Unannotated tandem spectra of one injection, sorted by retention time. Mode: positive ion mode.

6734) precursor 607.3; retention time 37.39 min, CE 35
|| Product m/z || intensity ||
|| 607.0 || 100 ||

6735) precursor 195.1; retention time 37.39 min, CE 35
|| Product m/z || intensity ||
|| 106.9 || 53 ||
|| 136.9 || 18 ||
|| 166.9 || 100 ||

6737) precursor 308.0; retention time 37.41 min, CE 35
|| Product m/z || intensity ||
|| 307.7 || 100 ||

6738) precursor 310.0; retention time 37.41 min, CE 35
|| Product m/z || intensity ||
|| 140.1 || 1 ||
|| 220.1 || 1 ||
|| 242.9 || 1 ||
|| 252.0 || 1 ||
|| 263.8 || 1 ||
|| 268.8 || 1 ||
|| 273.9 || 1 ||
|| 281.8 || 1 ||
|| 289.2 || 1 ||
|| 291.1 || 1 ||
|| 291.9 || 1 ||
|| 292.8 || 1 ||
|| 300.9 || 1 ||
|| 309.6 || 100 ||

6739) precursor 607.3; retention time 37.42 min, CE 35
|| Product m/z || intensity ||
|| 607.0 || 100 ||

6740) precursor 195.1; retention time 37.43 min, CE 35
|| Product m/z || intensity ||
|| 121.0 || 1 ||
|| 136.8 || 1 ||
|| 166.9 || 1 ||
|| 194.7 || 100 ||

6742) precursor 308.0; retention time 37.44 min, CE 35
|| Product m/z || intensity ||
|| 265.8 || 1 ||
|| 307.7 || 100 ||

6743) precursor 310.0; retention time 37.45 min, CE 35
|| Product m/z || intensity ||
|| 186.8 || 1 ||
|| 210.0 || 1 ||
|| 252.2 || 1 ||
|| 264.1 || 1 ||
|| 268.8 || 1 ||
|| 282.3 || 1 ||
|| 283.8 || 1 ||
|| 288.8 || 1 ||
|| 291.8 || 1 ||
|| 309.7 || 100 ||

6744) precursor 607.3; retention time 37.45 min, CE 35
|| Product m/z || intensity ||
|| 607.0 || 100 ||

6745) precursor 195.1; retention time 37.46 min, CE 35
|| Product m/z || intensity ||
|| 134.8 || 1 ||
|| 166.8 || 1 ||
|| 176.9 || 1 ||
|| 194.7 || 100 ||

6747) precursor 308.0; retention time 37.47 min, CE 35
|| Product m/z || intensity ||
|| 122.8 || 1 ||
|| 137.9 || 1 ||
|| 227.1 || 1 ||
|| 248.9 || 1 ||
|| 270.9 || 1 ||
|| 272.1 || 1 ||
|| 272.8 || 1 ||
|| 279.9 || 1 ||
|| 289.9 || 1 ||
|| 290.9 || 1 ||
|| 295.8 || 1 ||
|| 298.8 || 1 ||
|| 306.1 || 1 ||
|| 307.6 || 100 ||

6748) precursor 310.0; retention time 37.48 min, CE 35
|| Product m/z || intensity ||
|| 100.9 || 1 ||
|| 250.9 || 1 ||
|| 251.9 || 1 ||
|| 262.9 || 1 ||
|| 264.1 || 1 ||
|| 267.7 || 1 ||
|| 268.7 || 1 ||
|| 272.8 || 1 ||
|| 281.8 || 1 ||
|| 288.8 || 1 ||
|| 291.9 || 1 ||
|| 293.1 || 1 ||
|| 298.3 || 1 ||
|| 309.6 || 100 ||

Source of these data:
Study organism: Solanum lycopersicum
Instrument: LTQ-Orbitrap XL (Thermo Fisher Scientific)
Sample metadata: tissue: fruit; ecotype: Micro-Tom; organism: Solanum lycopersicum; cultivar: Micro-Tom; dev stage: stage 1 fruit
Title: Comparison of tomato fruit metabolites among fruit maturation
